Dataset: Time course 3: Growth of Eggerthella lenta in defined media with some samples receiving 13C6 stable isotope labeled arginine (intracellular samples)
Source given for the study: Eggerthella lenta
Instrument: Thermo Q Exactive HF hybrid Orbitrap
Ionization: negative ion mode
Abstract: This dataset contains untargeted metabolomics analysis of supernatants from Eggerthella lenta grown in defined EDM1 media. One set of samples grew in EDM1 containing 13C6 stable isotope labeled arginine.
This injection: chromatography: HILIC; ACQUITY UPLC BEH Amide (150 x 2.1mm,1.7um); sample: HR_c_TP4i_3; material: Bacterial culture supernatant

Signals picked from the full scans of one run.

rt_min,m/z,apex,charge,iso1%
8.59,211.990,7.4e4,-,-
8.59,141.960,7.3e4,-,-
8.59,298.974,7.2e4,-,-
8.59,376.990,6.7e4,-,-
8.59,72.009,6.6e4,-,-
8.59,185.947,6.5e4,-,-
8.59,342.000,6.1e4,-,-
8.59,175.018,6.0e4,-,-
8.59,242.969,5.4e4,-,-
8.59,368.040,5.2e4,-,-
8.59,436.027,4.9e4,-,-
8.59,105.032,4.8e4,-,-
8.59,209.078,4.2e4,-,-
8.59,203.937,3.9e4,-,-
8.59,297.967,3.5e4,-,-
8.59,312.951,3.5e4,-,-
8.59,304.001,3.3e4,-,-
8.59,247.034,3.3e4,-,-
8.59,142.944,3.2e4,-,-
8.59,78.959,3.1e4,-,-
8.59,370.041,3.0e4,-,-
8.59,312.999,2.9e4,-,-
8.59,143.952,2.9e4,-,-
8.59,389.014,2.7e4,-,-
8.59,246.962,2.5e4,-,-
8.59,293.176,2.2e4,-,-
8.59,258.979,2.0e4,-,-
8.59,359.968,1.9e4,-,-
8.59,411.983,1.9e4,-,-
8.59,290.037,1.9e4,-,-
8.59,504.015,1.8e4,-,-
8.59,114.949,1.8e4,-,-
8.59,426.072,1.7e4,-,-
8.59,264.998,1.7e4,-,-
8.59,198.958,1.7e4,-,-
8.59,220.950,1.6e4,-,-
8.59,435.022,1.5e4,-,-
8.59,471.020,1.5e4,-,-
8.59,494.059,1.4e4,-,-
8.59,457.002,1.3e4,-,-
8.61,203.960,1.6e5,-,-
8.61,240.010,9.7e4,-,-
8.61,161.994,9.7e4,-,-
8.61,291.982,3.9e4,-,-
8.61,202.012,3.6e4,-,-
8.61,163.991,3.2e4,-,-
8.61,249.942,2.8e4,-,-
8.61,330.985,2.5e4,-,-
8.61,147.030,2.3e4,-,-
8.61,438.028,2.3e4,-,-
8.61,325.993,2.2e4,-,-
8.61,91.008,1.6e4,-,-
8.61,324.987,1.6e4,-,-
8.61,200.023,1.4e4,-,-
8.62,147.000,1.8e4,-,-
8.62,229.908,1.7e4,-,-
8.62,84.939,1.3e4,-,-
8.63,243.953,6.1e4,-,-
8.63,329.977,2.0e4,-,-
8.63,378.991,1.2e4,-,-
8.64,117.929,1.9e5,-,-
8.64,201.906,5.7e4,1,16
8.64,118.924,5.4e4,-,-
8.64,148.044,5.0e4,-,-
8.64,316.910,4.0e4,-,-
8.64,140.986,3.5e4,-,-
8.64,271.948,2.9e4,-,-
8.64,100.926,2.8e4,-,-
8.64,221.903,2.6e4,-,-
8.64,249.966,2.5e4,-,-
8.64,317.953,2.2e4,-,-
8.64,311.941,1.8e4,-,-
8.64,251.966,1.5e4,-,-
8.64,298.941,1.5e4,-,-
8.64,137.892,1.4e4,-,-
8.66,89.025,1.8e5,1,5
8.66,273.891,6.7e4,-,-
8.66,197.963,6.2e4,-,-
8.66,136.892,5.9e4,-,-
8.66,307.998,3.1e4,-,-
8.66,181.947,3.0e4,-,-
8.66,61.980,2.9e4,-,-
8.66,119.908,2.7e4,-,-
8.66,165.895,2.2e4,-,-
8.66,135.895,2.0e4,-,-
8.66,339.935,1.8e4,-,-
8.66,159.939,1.7e4,-,-
8.66,178.903,1.4e4,-,-
8.66,274.891,1.4e4,-,-
8.66,123.009,1.3e4,-,-
8.67,129.976,1.0e5,-,-
8.67,177.903,8.5e4,-,-
8.67,163.897,6.3e4,-,-
8.67,223.909,6.0e4,-,-
8.67,258.916,3.4e4,-,-
8.67,134.865,3.3e4,-,-
8.67,214.880,3.2e4,-,-
8.67,196.895,3.0e4,-,-
8.67,229.901,2.7e4,-,-
8.67,207.919,2.6e4,-,-
8.67,180.973,2.2e4,-,-
8.67,335.891,2.2e4,-,-
8.67,326.904,2.2e4,-,-
8.67,240.871,1.9e4,-,-
8.67,153.869,1.8e4,-,-
8.67,192.900,1.7e4,-,-
8.67,180.900,1.7e4,-,-
8.67,154.928,1.7e4,-,-
8.67,170.833,1.5e4,-,-
8.67,187.861,1.5e4,-,-
8.67,285.909,1.5e4,-,-
8.67,238.870,1.4e4,-,-
8.67,260.916,1.4e4,-,-
8.67,264.882,1.4e4,-,-
8.67,147.963,1.3e4,-,-
8.67,256.847,1.3e4,-,-
8.67,216.929,1.3e4,-,-
8.68,213.880,1.8e5,-,-
8.68,215.877,6.1e4,-,-
8.68,294.831,2.0e4,-,-
8.68,255.822,1.6e4,-,-
8.68,194.924,1.6e4,-,-
8.68,257.820,1.5e4,-,-
8.68,315.834,1.5e4,-,-
8.68,257.857,1.5e4,-,-
8.68,162.839,1.3e4,-,-
8.70,91.020,5.0e4,-,-
8.70,273.071,4.3e4,-,-
8.70,249.922,2.5e4,-,-
8.70,304.003,1.5e4,-,-
8.71,102.056,1.9e5,-,-
8.71,214.034,1.7e5,-,-
8.71,316.085,1.2e5,-,-
8.71,183.971,1.1e5,-,-
8.71,286.974,1.0e5,-,-
8.71,129.039,9.4e4,-,-
8.71,266.005,8.9e4,1,25
8.71,337.063,8.3e4,-,-
8.71,236.015,8.3e4,-,-
8.71,168.028,6.9e4,-,-
8.71,160.936,6.3e4,-,-
8.71,201.982,6.1e4,-,-
8.71,232.027,5.8e4,-,-
8.71,338.067,5.1e4,-,-
8.71,215.037,4.9e4,-,-
8.71,285.964,4.7e4,1,24
8.71,216.854,4.7e4,-,-
8.71,287.977,4.7e4,-,-
8.71,244.023,4.1e4,-,-
8.71,103.060,4.0e4,-,-
8.71,146.053,3.5e4,-,-
8.71,231.870,3.4e4,-,-
8.71,313.959,3.3e4,-,-
8.71,148.050,3.2e4,-,-
8.71,253.006,3.0e4,-,-
8.71,237.019,2.9e4,-,-
8.71,204.005,2.8e4,-,-
8.71,171.911,2.3e4,-,-
8.71,354.962,2.0e4,-,-
8.71,287.987,1.8e4,-,-
8.71,204.932,1.8e4,-,-
8.71,128.063,1.6e4,-,-
8.71,189.088,1.3e4,-,-
8.72,146.013,5.7e4,-,-
8.72,267.953,1.5e4,-,-
8.72,391.872,1.5e4,-,-
8.73,349.144,9.0e4,-,-
8.74,327.162,9.4e4,-,-
8.74,481.184,2.4e4,-,-
8.74,143.054,1.3e4,-,-
8.75,111.020,1.5e5,-,-
8.75,237.084,7.7e4,-,-
8.75,231.996,5.3e4,-,-
8.75,586.305,5.1e4,-,-
8.75,218.082,4.7e4,-,-
8.75,265.125,4.3e4,-,-
8.75,366.039,4.2e4,-,-
8.75,277.082,2.7e4,-,-
8.75,361.022,2.7e4,-,-
8.75,165.041,2.3e4,-,-
8.75,362.026,2.0e4,-,-
8.75,376.183,2.0e4,-,-
8.75,212.013,1.7e4,-,-
8.75,776.368,1.3e4,-,-
8.77,130.051,1.7e5,1,15
8.77,178.102,1.7e5,-,-
8.77,359.218,1.6e5,-,-
8.77,382.203,1.6e5,-,-
8.77,129.936,1.5e5,-,-
8.77,163.082,1.5e5,-,-
8.77,101.934,1.5e5,-,-
8.77,354.201,1.4e5,-,-
8.77,294.102,1.3e5,-,-
8.77,362.221,1.1e5,-,-
8.77,242.101,1.1e5,-,-
8.77,377.187,1.1e5,1,42
8.77,235.041,1.1e5,-,-
8.77,98.025,1.1e5,-,-
8.77,596.261,8.3e4,-,-
8.77,137.096,7.3e4,-,-
8.77,363.229,7.1e4,-,-
8.77,135.030,6.6e4,-,-
8.77,90.307,5.8e4,-,-
8.77,138.104,5.3e4,-,-
8.77,595.257,4.8e4,-,-
8.77,349.185,4.6e4,-,-
8.77,90.308,4.4e4,-,-
8.77,73.030,4.0e4,-,-
8.77,231.994,3.8e4,-,-
8.77,590.240,3.4e4,-,-
8.77,88.041,3.4e4,-,-
8.77,350.188,3.4e4,-,-
8.77,399.181,3.1e4,-,-
8.77,218.030,3.1e4,-,-
8.77,132.924,2.8e4,-,-
8.77,226.114,2.6e4,-,-
8.77,216.027,2.4e4,-,-
8.77,384.204,2.4e4,-,-
8.77,165.019,2.4e4,-,-
8.77,381.200,2.3e4,-,-
8.77,116.996,1.7e4,-,-
8.77,212.130,1.6e4,-,-
8.77,90.056,1.5e4,-,-
8.77,84.009,1.5e4,-,-
8.77,192.891,1.3e4,-,-
8.78,279.031,3.8e4,-,-
8.78,238.088,3.4e4,-,-
8.78,274.014,2.3e4,-,-
8.78,244.101,1.8e4,-,-
8.78,210.065,1.7e4,-,-
8.78,101.024,1.5e4,-,-
8.78,258.081,1.5e4,-,-
8.78,117.075,1.3e4,-,-
8.80,365.048,1.6e4,-,-
8.80,597.258,1.4e4,-,-
8.81,216.085,1.4e5,-,-
8.81,263.031,5.0e4,-,-
8.81,231.865,4.6e4,-,-
8.81,272.066,2.5e4,-,-
8.81,215.082,1.9e4,-,-
8.81,244.964,1.6e4,-,-
8.81,212.063,1.4e4,-,-
8.81,89.005,1.3e4,-,-
8.82,265.086,1.2e5,-,-
8.82,300.068,8.1e4,-,-
8.82,461.150,6.1e4,-,-
8.82,180.155,5.6e4,-,-
8.82,232.000,3.2e4,-,-
8.82,242.076,2.8e4,-,-
8.82,147.927,2.7e4,-,-
8.82,144.926,1.7e4,-,-
8.82,460.146,1.6e4,-,-
8.82,264.083,1.5e4,-,-
8.82,143.952,1.5e4,-,-
8.82,144.957,1.4e4,-,-
8.82,114.020,1.4e4,-,-
8.82,100.953,1.3e4,-,-
8.82,259.066,1.3e4,-,-
8.82,463.150,1.3e4,-,-
8.83,130.051,1.5e5,-,-
8.83,116.072,1.3e5,-,-
8.83,248.922,1.2e5,1,10
8.83,326.039,7.0e4,-,-
8.83,316.084,6.9e4,-,-
8.83,247.093,5.0e4,-,-
8.83,238.067,4.4e4,-,-
8.83,320.027,3.9e4,-,-
8.83,451.194,3.9e4,-,-
8.83,362.876,2.6e4,-,-
8.83,451.121,2.1e4,-,-
8.83,328.040,1.9e4,-,-
8.83,145.070,1.6e4,-,-
8.83,243.080,1.6e4,-,-
8.83,282.033,1.6e4,-,-
8.83,230.941,1.4e4,-,-
8.83,519.182,1.3e4,-,-
8.85,223.909,6.2e4,-,-
8.85,299.919,3.7e4,-,-
8.85,394.027,3.6e4,-,-
8.85,384.071,2.4e4,-,-
8.85,159.939,2.0e4,-,-
8.85,221.903,1.8e4,-,-
8.85,143.916,1.7e4,-,-
8.85,333.074,1.5e4,-,-
8.86,113.926,1.1e5,-,-
8.86,273.891,4.4e4,-,-
8.86,115.899,3.2e4,-,-
8.86,119.908,2.3e4,-,-
8.86,172.023,1.6e4,-,-
8.86,462.015,1.3e4,-,-
8.87,115.944,3.5e4,-,-
8.87,115.924,3.2e4,-,-
8.87,216.877,1.3e4,-,-
8.88,130.051,1.4e5,-,-
8.88,177.903,8.1e4,-,-
8.88,160.936,6.4e4,-,-
8.88,94.981,1.6e4,-,-
8.90,118.051,1.9e5,-,-
8.90,111.020,1.5e5,-,-
8.90,163.898,6.9e4,-,-
8.90,195.906,3.4e4,-,-
8.90,199.851,2.8e4,-,-
8.90,335.892,2.3e4,-,-
8.90,155.866,1.7e4,-,-
8.90,165.075,1.6e4,-,-
8.90,137.024,1.6e4,-,-
8.90,224.909,1.6e4,-,-
8.90,368.055,1.5e4,-,-
8.91,165.895,3.3e4,-,-
8.91,285.909,1.9e4,-,-
8.91,387.115,1.9e4,-,-
8.91,316.910,1.7e4,-,-
8.91,118.933,1.6e4,-,-
8.91,239.903,1.4e4,-,-
8.91,404.105,1.4e4,-,-
8.91,196.903,1.4e4,-,-
8.92,167.997,4.6e4,-,-
8.92,187.861,2.4e4,-,-
8.92,91.007,2.0e4,-,-
8.94,90.988,5.7e4,-,-
8.94,170.833,1.9e4,-,-
8.94,240.871,1.6e4,-,-
8.94,317.831,1.4e4,-,-
8.94,192.911,1.4e4,-,-
8.95,112.963,1.8e4,-,-
8.95,140.918,1.8e4,-,-
8.95,315.834,1.6e4,-,-
8.95,168.836,1.6e4,-,-
8.95,115.916,1.4e4,-,-
8.95,275.906,1.3e4,-,-
8.96,136.892,6.8e4,-,-
8.96,172.958,1.4e4,-,-
8.96,101.981,1.4e4,-,-
8.97,201.906,6.0e4,-,-
8.97,180.973,3.7e4,-,-
8.97,148.970,2.5e4,-,-
8.97,115.926,2.0e4,-,-
8.97,160.842,1.7e4,-,-
8.97,159.887,1.3e4,-,-
8.99,129.976,1.6e5,-,-
8.99,134.865,4.8e4,-,-
8.99,326.904,4.0e4,-,-
8.99,248.961,3.5e4,-,-
8.99,257.820,3.4e4,-,-
8.99,229.901,3.1e4,-,-
8.99,184.916,2.9e4,-,-
8.99,146.998,2.5e4,-,-
8.99,394.891,2.3e4,-,-
8.99,294.831,1.7e4,-,-
8.99,178.903,1.6e4,-,-
9.00,89.025,1.5e5,-,-
9.00,197.963,6.1e4,-,-
9.00,121.944,2.6e4,-,-
9.00,316.948,2.0e4,-,-
9.00,265.851,1.8e4,-,-
9.00,147.963,1.5e4,-,-
9.01,162.839,1.6e4,-,-
9.04,323.029,7.0e4,-,-
9.04,132.868,6.5e4,-,-
9.04,135.895,2.9e4,-,-
9.04,189.858,1.7e4,-,-
9.05,324.032,4.5e4,1,31
9.05,207.919,3.5e4,-,-
9.05,136.863,2.2e4,-,-
9.05,322.914,1.3e4,-,-
9.06,111.020,1.3e5,-,-
9.06,220.151,1.3e4,-,-
9.07,119.947,7.5e4,-,-
9.07,102.957,3.5e4,-,-
9.07,180.900,2.8e4,-,-
9.07,147.000,2.2e4,-,-
9.07,144.957,1.4e4,-,-
9.09,258.916,5.2e4,-,-
9.09,192.929,4.9e4,-,-
9.09,243.900,2.1e4,-,-
9.09,167.837,1.4e4,-,-
9.09,132.900,1.3e4,-,-
9.10,89.025,1.8e5,-,-
9.10,130.051,1.4e5,-,-
9.10,328.904,1.6e4,-,-
9.10,144.943,1.3e4,-,-
9.11,213.880,1.7e5,-,-
9.11,111.020,1.4e5,-,-
9.11,215.877,6.9e4,-,-
9.11,192.900,2.4e4,-,-
9.11,194.924,2.3e4,-,-
9.11,260.916,1.8e4,-,-
9.13,372.031,8.3e4,1,30
9.13,214.880,3.9e4,-,-
9.13,255.822,3.3e4,-,-
9.13,449.974,2.9e4,1,29
9.13,440.019,2.7e4,-,-
9.13,448.026,2.3e4,1,28
9.13,471.956,1.8e4,-,-
9.13,116.906,1.8e4,-,-
9.13,470.008,1.7e4,-,-
9.13,148.919,1.5e4,-,-
9.13,63.993,1.3e4,-,-
9.15,130.051,1.4e5,-,-
9.16,78.959,6.1e4,-,-
